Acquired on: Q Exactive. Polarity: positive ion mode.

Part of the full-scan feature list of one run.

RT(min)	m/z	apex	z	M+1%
2.60	199.071	4.6e5	1	11
2.60	302.098	1.8e5	-	-
2.60	451.124	1.7e5	-	-
2.60	497.069	6.9e4	-	-
2.60	198.053	6.4e4	-	-
2.60	172.097	6.3e4	-	-
2.60	272.087	6.0e4	-	-
2.60	231.124	5.6e4	-	-
2.60	183.113	5.4e4	-	-
2.60	89.060	5.3e4	-	-
2.60	177.112	4.8e4	-	-
2.62	138.091	2.1e5	-	-
2.62	528.099	1.4e5	-	-
2.62	556.167	9.5e4	-	-
2.62	222.052	7.8e4	-	-
2.62	906.602	7.1e4	-	-
2.62	473.071	6.4e4	-	-
2.62	859.602	6.1e4	-	-
2.62	200.055	5.9e4	-	-
2.62	800.649	5.4e4	-	-
2.65	524.139	4.7e5	1	19
2.65	171.048	3.3e5	-	-
2.65	518.188	2.7e5	-	-
2.65	130.086	2.5e5	-	-
2.65	506.116	2.3e5	-	-
2.65	100.076	1.2e5	-	-
2.65	523.143	1.1e5	-	-
2.65	477.091	1.0e5	-	-
2.65	544.071	8.0e4	-	-
2.65	461.358	6.6e4	-	-
2.65	841.648	4.4e4	-	-
2.67	467.119	1.8e5	-	-
2.67	403.066	7.5e4	-	-
2.67	327.066	7.1e4	-	-
2.67	817.648	6.4e4	-	-
2.67	228.232	5.2e4	-	-
2.67	155.118	5.1e4	-	-
2.67	793.556	5.0e4	-	-
2.67	537.166	4.6e4	-	-
2.70	168.123	2.2e5	-	-
